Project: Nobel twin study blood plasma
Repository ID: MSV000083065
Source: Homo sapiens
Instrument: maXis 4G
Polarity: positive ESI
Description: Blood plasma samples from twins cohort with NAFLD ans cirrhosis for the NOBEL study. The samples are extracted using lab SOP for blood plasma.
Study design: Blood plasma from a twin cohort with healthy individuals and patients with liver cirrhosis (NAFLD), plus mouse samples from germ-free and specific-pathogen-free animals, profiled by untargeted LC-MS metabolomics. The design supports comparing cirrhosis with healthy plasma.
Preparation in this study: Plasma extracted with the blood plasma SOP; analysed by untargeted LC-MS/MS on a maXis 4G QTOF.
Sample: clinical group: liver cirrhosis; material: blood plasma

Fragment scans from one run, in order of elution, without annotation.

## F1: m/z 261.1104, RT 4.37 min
261.110|1000 141.962|75 145.098|70 132.962|67 151.150|61 231.052|60 148.004|56 178.976|47 190.958|47 259.195|42 205.015|33 145.061|32

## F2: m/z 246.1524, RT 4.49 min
246.150|1000 213.082|104 242.087|104 124.085|97 119.090|95 142.157|93 163.990|86 229.130|86 230.130|84 211.100|81 143.135|77 207.132|77 109.097|73 198.036|73

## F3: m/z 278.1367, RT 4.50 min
278.137|1000 141.067|102 253.076|102 249.109|98 112.016|87 209.058|87 265.079|87 203.023|83 178.034|76 223.107|74 160.927|72 197.113|70 239.127|70 227.042|66

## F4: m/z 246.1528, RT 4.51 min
246.150|1000 229.112|177 124.086|163 142.155|146 200.146|120 243.112|113 209.042|109 86.095|106 97.064|104 125.061|101 81.072|99 227.122|99 131.001|97 176.068|94

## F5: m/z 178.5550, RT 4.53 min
145.053|1000 152.043|590 153.056|503 163.076|435 135.049|342 116.930|267 107.007|242 152.075|242 166.051|242 138.105|236 137.094|230 154.050|230 129.989|211 146.039|205

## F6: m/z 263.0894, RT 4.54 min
263.090|1000 145.068|98 125.043|62 217.098|58 167.141|45 135.000|44 203.054|41 205.135|40 176.976|38 221.074|37 202.084|33 124.033|28 187.036|28 187.012|23

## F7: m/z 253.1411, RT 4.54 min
253.139|1000 184.928|145 133.973|139 172.975|129 231.029|123 179.104|118 244.056|105 137.100|99 251.153|99 163.065|96 157.031|94 230.127|94 205.037|86 210.090|86

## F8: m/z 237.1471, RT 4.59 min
194.096|1000 201.131|219 84.079|213 179.073|195 189.967|189 221.152|189 185.047|183 219.213|172 195.068|160 196.002|154 144.095|148 209.038|136 193.077|124 210.019|124

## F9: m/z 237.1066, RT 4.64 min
194.096|1000 192.083|508 237.104|477 201.042|191 123.086|187 172.984|187 147.026|168 111.980|160 229.997|160 177.058|145 139.077|134 179.110|126 167.070|107 149.011|103

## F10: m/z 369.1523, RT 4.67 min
281.149|1000 107.085|936 257.205|915 139.077|894 231.090|830 187.021|787 367.207|787 303.107|766 221.115|745 293.171|745 183.100|723 155.010|702 304.029|702 123.085|681

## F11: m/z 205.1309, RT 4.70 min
205.133|1000 178.123|508 146.986|163 191.100|150 133.103|123 179.126|123 161.127|110 165.088|106 165.046|103 173.933|103 158.123|100 163.148|100 189.076|100 162.976|90

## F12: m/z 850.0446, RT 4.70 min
807.998|1000 850.047|313 808.999|158 250.910|131 542.083|107 675.995|90 237.113|88 422.199|85 500.258|83 227.922|81 298.929|81 405.053|81 523.946|81 656.326|81

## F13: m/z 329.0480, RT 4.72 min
311.039|1000 269.026|862 241.030|412 227.032|146 201.056|144 110.990|124 242.034|106 271.018|96 184.035|90 199.037|89 270.028|87 223.020|85 183.050|84 195.027|78

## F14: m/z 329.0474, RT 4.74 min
269.028|1000 311.037|509 227.031|292 241.032|230 270.030|211 110.990|209 223.020|148 213.041|92 293.092|88 251.019|84 311.101|82 201.056|78 199.042|66 171.046|59

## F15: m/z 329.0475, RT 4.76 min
269.027|1000 311.040|708 110.988|423 227.031|385 251.016|324 241.031|271 157.029|224 223.015|216 270.034|169 312.040|157 199.042|137 98.098|134 280.934|134 311.179|128

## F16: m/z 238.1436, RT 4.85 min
238.146|1000 178.122|766 136.113|96 179.126|88 123.081|52 137.095|48 219.139|39 165.043|34 177.011|34 180.127|32

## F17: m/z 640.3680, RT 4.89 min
640.375|1000 253.194|366 271.207|355 445.313|336 464.336|275 465.243|275 608.359|204 496.745|189 159.028|166 195.114|166 289.184|158 177.036|151 365.167|147 372.048|147

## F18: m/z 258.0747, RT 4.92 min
196.079|1000 222.054|395 258.074|290 197.078|210 166.065|204 203.113|164 167.069|154 256.205|151 211.026|136 184.118|133 256.118|133 105.034|111 240.066|111 131.003|108

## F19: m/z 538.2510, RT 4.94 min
538.249|1000 502.231|347 520.241|244 498.491|132 521.240|102 507.490|101 503.234|63 227.181|51 511.225|49 203.085|46 522.235|45 269.138|44 442.720|44 397.123|42

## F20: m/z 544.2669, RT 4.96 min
544.265|1000 507.495|268 498.489|267 507.992|204 498.992|103 469.077|94 394.143|89 318.938|85 381.047|85 299.136|84 480.502|82 214.959|80 347.962|80 351.992|75

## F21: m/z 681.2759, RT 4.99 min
299.141|1000 429.169|591 300.140|206 681.280|136 430.174|99 369.138|93 152.067|82 226.107|80 649.233|72 285.129|70 295.108|67 240.130|64 225.097|63 96.044|57

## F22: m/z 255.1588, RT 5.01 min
195.139|1000 255.160|703 196.139|240 167.144|226 191.141|113 109.102|101 125.093|66 139.075|64 253.149|59 238.085|55 135.081|49 80.946|44 119.003|41

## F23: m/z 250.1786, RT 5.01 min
250.180|1000 209.152|111 247.141|101 184.996|90 215.022|82 244.840|82 168.014|79 192.140|79 211.982|63 167.016|56 168.114|56 180.082|53 229.064|53

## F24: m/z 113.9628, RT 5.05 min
113.963|1000 90.943|72

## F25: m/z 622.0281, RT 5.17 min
622.028|1000 540.007|117 232.922|46 254.924|45 248.917|43 477.988|43 311.949|39 415.970|39 227.929|36 331.955|33 247.932|33 210.922|32 611.228|32 86.094|29

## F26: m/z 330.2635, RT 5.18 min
330.266|1000 271.195|211 179.179|142 113.058|139 237.104|136 270.032|128 305.350|128 123.011|118 194.093|112 311.052|104 126.948|102 224.962|102 85.027|96 233.044|78

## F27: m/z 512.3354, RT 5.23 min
512.338|1000 184.073|681 104.106|250 124.999|88 86.094|56 185.079|37 495.333|36 258.100|31 306.115|31 436.302|31 494.321|30 161.131|28

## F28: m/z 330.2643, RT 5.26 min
330.266|1000 85.028|173 298.128|80 271.193|72 144.106|71 147.081|59 167.074|59 183.132|57 232.031|57 267.114|56 154.056|54 181.023|54 181.079|54 153.126|50

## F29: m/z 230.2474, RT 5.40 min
230.251|1000 193.002|102 140.988|78 149.021|76 186.053|74 152.059|72 161.960|72 173.015|72 179.023|68 151.098|60 158.895|54 212.238|50 120.088|44

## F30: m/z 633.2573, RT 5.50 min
633.255|1000 299.142|762 300.141|440 286.133|244 365.152|233 257.125|185 240.132|179 284.114|160 268.139|157 429.172|146 209.108|143 423.860|129 255.169|126 324.654|126

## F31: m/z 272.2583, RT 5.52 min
254.249|1000 272.260|779 88.075|102 100.076|102 135.081|79 205.935|68 260.820|55 235.163|53 211.210|51 147.113|49 151.005|49 226.081|49 105.072|48 118.065|48

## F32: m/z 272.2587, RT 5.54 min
272.260|1000 254.249|983 255.253|178 100.077|146 119.085|76 105.072|52 253.210|51 85.104|49 79.020|48 248.919|48 147.113|45 130.964|44 99.043|43 91.052|42

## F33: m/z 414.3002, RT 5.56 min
414.302|1000 339.272|243 147.115|166 135.116|163 158.080|135 201.159|126 403.720|115 107.090|109 212.138|98 340.263|93 254.793|89 320.064|81 263.173|79 163.109|76

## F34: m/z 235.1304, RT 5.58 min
235.130|1000 163.078|164 142.070|150 81.070|145 219.059|131 178.123|125 230.025|125 194.097|120 161.066|103 176.038|100 213.017|97 151.977|95 210.953|95 213.045|95

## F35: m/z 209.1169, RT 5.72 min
209.119|1000 135.041|167 186.073|118 180.068|105 150.089|103 169.016|97 133.972|95 99.003|72 127.062|72 168.950|56 186.994|56 207.129|51 166.099|36

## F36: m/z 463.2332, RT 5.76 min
287.200|1000 184.075|639 205.124|590 191.104|465 463.237|426 203.109|281 141.012|277 288.206|261 445.216|261 165.089|229 175.075|226 149.056|194 285.176|177 123.082|158

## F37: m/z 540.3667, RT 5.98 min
540.369|1000 184.075|951 104.107|413 498.490|144 537.241|107 522.351|91 359.285|78 537.276|77 124.999|76 523.368|73 477.219|65 127.062|62 339.294|61 537.328|59

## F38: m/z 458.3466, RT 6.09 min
458.350|1000 330.351|153 315.253|120 197.082|109 305.240|86 411.170|77 284.119|73 124.119|71 443.301|69 83.083|64 281.993|60 173.130|58 398.206|58 416.893|58

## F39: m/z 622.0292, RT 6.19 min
622.031|1000 437.195|279 255.209|107 540.007|73 254.925|57 247.937|54 250.924|48 245.932|48 395.957|47 273.226|46 558.032|45 489.181|44 413.977|42 186.963|41

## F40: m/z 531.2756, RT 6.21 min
119.085|1000 531.276|140 133.066|134 120.088|100 263.129|79 397.200|49

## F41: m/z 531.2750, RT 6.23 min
119.086|1000 397.210|128 133.065|126 437.194|114 263.126|105 531.275|105 118.084|94 281.142|77 217.126|73 307.117|66 489.136|59 416.233|58 108.091|55 129.055|54

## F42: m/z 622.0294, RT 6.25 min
622.030|1000 540.003|118 437.196|102 541.017|63 269.936|45 393.980|44 247.932|40 288.931|36 245.946|35 243.934|33 413.971|33 269.998|32 271.019|31 435.829|28

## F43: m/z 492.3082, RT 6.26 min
490.292|1000 492.311|968 184.073|473 431.215|418 285.242|265 104.107|235 286.244|193 146.983|121 86.098|113 432.217|74 163.013|73 437.192|65 105.111|63 474.288|62

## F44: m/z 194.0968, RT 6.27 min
194.096|1000 135.047|124 180.076|101 148.993|62 165.073|62 177.115|59 136.045|57 167.072|53 179.078|41 80.944|38 138.063|35 183.985|32 135.027|26

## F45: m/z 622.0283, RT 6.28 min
622.030|1000 540.006|148 245.934|39 477.992|38 254.925|38 265.941|33 411.986|33 373.970|32 274.933|31 351.963|30 229.924|29 540.986|29 309.944|29 455.996|29

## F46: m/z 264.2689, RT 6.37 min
264.270|1000 119.086|52 254.154|50 165.056|49 222.979|46 235.183|46 82.062|42 98.094|36 261.020|29 98.977|28

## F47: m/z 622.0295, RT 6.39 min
622.030|1000 540.005|126 245.937|70 288.932|56 287.943|54 290.930|44 475.998|39 225.930|37 331.953|36 562.287|34 368.127|33 186.964|33 269.940|30 558.021|29

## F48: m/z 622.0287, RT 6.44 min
622.029|1000 539.999|116 227.928|102 455.995|78 413.977|75 475.986|65 245.938|64 395.973|54 290.928|53 393.977|44 186.961|41 541.019|40 268.924|39 274.934|39

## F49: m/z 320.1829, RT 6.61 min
320.185|1000 211.099|126 247.124|119 195.136|84 297.210|76 210.146|75 236.154|72 163.002|66 292.165|65 296.213|62 135.114|61 281.781|61 287.703|61 204.110|60

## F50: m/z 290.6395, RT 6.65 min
104.107|1000 112.990|469 162.951|424 180.959|367 252.093|357 261.107|281 198.964|265 105.000|204 258.866|204 169.069|173 121.098|163 224.109|153 272.111|153 93.068|148

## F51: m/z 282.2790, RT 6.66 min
282.283|1000 95.084|366 225.254|218 107.084|153 109.101|141 171.143|137 213.043|137 246.043|126 97.066|122 161.135|111 173.016|103 222.929|103 87.046|99 138.970|99

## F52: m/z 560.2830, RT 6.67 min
560.286|1000 485.248|517 154.000|392 332.255|350 178.001|235 486.253|193 223.018|174 138.090|155 177.031|148 333.253|141 439.266|139 104.107|134 82.945|122 179.031|120

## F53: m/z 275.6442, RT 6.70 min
240.099|1000 184.071|834 256.001|455 131.001|273 196.931|252 79.053|231 233.108|215 133.997|198 135.119|198 274.014|194 104.104|190 266.131|182 270.901|178 241.102|174

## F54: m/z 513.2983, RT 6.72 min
457.232|1000 104.106|747 513.298|294 311.258|140 146.981|139 458.234|114 184.073|93 86.097|75 476.314|40

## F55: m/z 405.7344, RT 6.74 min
276.145|1000 353.164|463 267.136|388 184.078|247 335.154|202 240.100|180 329.201|180 311.188|177 405.732|172 277.145|141 301.172|141 317.136|130 203.145|127 180.958|114

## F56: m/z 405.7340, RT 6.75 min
343.188|1000 276.148|954 353.160|897 267.129|873 354.167|782 237.969|621 267.093|575 335.156|563 97.101|552 228.202|506 312.197|483 382.154|472 403.194|472 250.180|448

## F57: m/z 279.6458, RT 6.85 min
240.100|1000 184.073|979 125.000|435 86.096|213 158.036|199 112.992|181 136.933|176 180.957|164 241.097|141 162.943|123 111.118|118 163.020|107 167.043|97 180.902|97

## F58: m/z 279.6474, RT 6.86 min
240.100|1000 184.072|749 86.097|378 124.999|353 104.108|231 181.027|225 180.956|129 136.930|124 135.923|106 162.949|103 185.076|90 166.058|84 112.991|77 210.969|71

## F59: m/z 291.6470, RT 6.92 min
249.185|1000 240.100|394 184.072|365 124.999|243 104.109|190 233.154|168 86.095|139 185.078|133 162.946|125 250.186|114 258.043|70 198.964|65 219.137|65 112.990|58

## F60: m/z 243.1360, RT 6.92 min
243.137|1000 183.144|86 185.049|83 215.131|75 99.121|68 207.133|68 183.016|58 213.107|58 158.057|53 185.986|52 97.967|47 157.974|44 208.098|44 189.962|39

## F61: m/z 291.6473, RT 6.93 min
184.073|1000 240.099|985 249.182|509 86.096|326 112.991|317 181.025|280 104.108|258 162.948|249 166.061|198 125.001|194 180.961|187 198.968|172 254.989|167 154.945|157

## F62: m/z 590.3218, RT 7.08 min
590.325|1000 104.106|681 531.250|620 532.257|219 385.277|108 184.073|105 146.979|88 587.813|69 514.312|56 166.067|54 521.777|53 105.099|52 575.820|51 117.067|46

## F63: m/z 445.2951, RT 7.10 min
445.297|1000 271.208|581 253.197|399 272.212|354 427.281|245 254.195|183 211.144|178 133.100|157 157.102|141 183.113|116 271.127|113 145.094|105 197.133|103 429.197|98

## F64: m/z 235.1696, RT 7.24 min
235.171|1000 179.107|173 180.110|52 115.040|17 194.011|17 203.057|14 123.047|11 83.021|9 150.078|9 192.948|8 148.018|7

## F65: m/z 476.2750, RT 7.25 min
476.278|1000 433.236|411 434.244|94 415.225|94 313.273|86 337.278|39 353.268|38 331.206|37 354.269|36 372.054|36 432.186|36 432.681|34 151.018|32 116.073|32

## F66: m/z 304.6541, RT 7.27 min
184.072|1000 104.109|821 240.097|560 112.992|323 162.946|320 125.000|296 86.094|264 131.000|220 192.956|217 167.040|208 158.035|205 136.929|179 163.016|161 149.009|158

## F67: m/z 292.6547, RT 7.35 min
184.074|1000 104.107|771 112.991|529 125.000|350 162.946|348 136.931|288 210.974|278 216.982|254 240.094|246 118.921|239 228.982|217 181.027|198 154.940|171 163.014|155

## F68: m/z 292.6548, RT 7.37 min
184.074|1000 124.998|428 240.101|396 172.951|367 112.991|337 228.975|328 136.930|302 162.948|302 86.096|287 258.042|287 104.106|284 284.158|249 192.958|217 198.968|217

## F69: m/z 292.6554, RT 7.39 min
184.070|1000 118.920|626 124.997|416 131.001|353 256.156|321 162.947|305 149.012|279 240.093|237 149.033|232 152.013|205 275.236|184 154.940|179 291.118|179 136.934|174

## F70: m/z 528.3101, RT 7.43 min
528.311|1000 387.291|460 184.074|323 388.292|171 525.373|161 198.053|130 186.074|124 185.075|105 459.244|95 173.133|87 511.304|78 467.211|77 518.321|77 133.101|76

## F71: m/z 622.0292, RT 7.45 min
622.029|1000 283.019|113 540.005|80 441.243|69 459.241|66 477.986|58 104.107|52 339.289|51 269.938|50 254.925|41 290.928|40 393.966|40 287.944|40 247.931|39

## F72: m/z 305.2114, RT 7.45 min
305.213|1000 263.200|350 235.173|115 175.147|90 217.153|72 219.175|67 285.180|64 85.102|61 136.927|61 220.177|60 104.109|52 264.201|52 202.011|50 203.141|50

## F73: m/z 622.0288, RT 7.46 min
622.029|1000 229.915|53 226.972|46 104.107|44 539.998|44 441.235|41 558.015|36 391.965|36 247.931|33 547.259|32 243.936|30 363.292|30 345.207|30 331.957|29

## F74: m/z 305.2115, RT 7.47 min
263.201|1000 305.209|765 184.077|417 136.932|340 86.095|300 217.158|275 104.106|255 162.103|227 142.077|219 248.130|215 115.000|198 152.113|182 237.066|178 157.112|174

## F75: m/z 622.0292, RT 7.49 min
622.025|1000 540.006|265 331.956|133 477.988|98 186.960|96 413.986|85 228.908|82 415.977|79 524.268|79 339.255|78 339.293|75 311.954|73 104.106|71 248.913|68

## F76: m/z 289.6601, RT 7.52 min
184.072|1000 95.085|875 240.104|875 256.001|858 237.994|733 231.933|602 104.109|489 214.938|420 237.151|403 125.000|398 178.917|369 185.080|352 262.027|312 196.928|301

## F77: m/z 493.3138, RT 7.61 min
493.314|1000 184.074|334 104.107|96 124.999|39 243.119|35 86.097|30 155.066|23 478.334|18

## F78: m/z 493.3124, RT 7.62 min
493.312|1000 184.072|665 104.107|441 124.999|150 478.338|78 104.084|55 185.081|50 313.273|37 419.267|35 258.138|29 153.061|28

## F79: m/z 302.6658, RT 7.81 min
301.145|1000 121.013|388 79.056|355 91.052|335 161.134|335 93.071|314 85.098|282 240.100|265 197.135|245 233.160|241 121.099|220 147.081|216 264.078|216 105.072|212

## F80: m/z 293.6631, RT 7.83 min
112.992|1000 184.069|937 104.104|551 251.123|551 163.013|536 162.945|512 254.994|496 86.096|465 95.083|370 218.970|339 117.066|299 207.035|299 95.046|276 135.099|276

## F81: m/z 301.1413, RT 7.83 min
301.141|1000 256.000|64 93.073|47 223.170|46 286.227|34 123.078|30 183.121|30 136.934|29 153.003|28 264.148|28 159.117|27 204.152|26 299.182|26 197.134|25

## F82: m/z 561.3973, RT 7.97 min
561.396|1000 558.360|200 499.281|121 559.361|101 559.133|72 384.115|64 520.299|63 351.056|61 490.336|60 519.518|54 534.033|54 143.095|50 82.035|49 441.295|46

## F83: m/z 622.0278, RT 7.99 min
622.028|1000 540.009|136 329.954|85 245.942|79 269.935|76 204.977|65 475.981|63 311.950|62 227.925|58 561.301|56 619.412|50 229.923|49 558.008|49 271.958|46

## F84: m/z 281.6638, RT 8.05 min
240.100|1000 184.073|848 118.919|323 180.958|260 125.001|223 181.030|158 86.103|132 136.934|132 198.963|113 112.992|111 104.106|102 109.064|100 192.957|100 241.116|100

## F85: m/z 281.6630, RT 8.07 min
184.074|1000 240.103|468 104.106|366 177.164|241 97.105|236 222.016|199 154.943|190 211.165|185 248.109|181 130.028|176 136.931|171 99.079|167 123.061|167 162.948|167

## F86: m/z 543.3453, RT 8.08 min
146.982|1000 487.278|786 341.306|607 184.071|222 86.093|217 104.104|199 342.311|199 507.492|163 307.159|160 498.491|152 395.485|137 543.348|137 488.280|132 498.997|132

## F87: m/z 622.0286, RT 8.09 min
622.032|1000 184.072|220 620.396|109 289.943|79 290.925|50 352.943|49 558.012|48 203.049|47 410.792|45 206.971|44 465.244|44 526.310|43 455.992|41 243.939|40

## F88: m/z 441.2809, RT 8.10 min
441.280|1000 161.100|164 317.163|156 439.316|140 380.163|132 180.954|127 402.275|121 291.174|113 423.328|108 438.344|108 133.087|105 331.215|105 140.060|102 132.081|97

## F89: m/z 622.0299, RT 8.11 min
622.028|1000 184.073|249 620.405|78 227.926|65 287.946|65 477.986|64 269.935|60 267.941|46 323.258|45 352.954|44 245.933|42 341.306|41 289.937|40 558.017|37

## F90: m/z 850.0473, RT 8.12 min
808.000|1000 546.357|272 809.002|237 247.934|178 461.262|166 847.553|152 808.063|145 184.073|123 465.238|121 245.937|118 249.137|107 628.095|107 478.778|104 156.985|102

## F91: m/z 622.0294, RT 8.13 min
622.031|1000 184.072|208 341.305|124 540.005|78 357.059|51 444.257|47 477.983|44 287.944|40 531.151|40 342.313|38 283.015|38 558.019|38 602.030|37 317.154|34
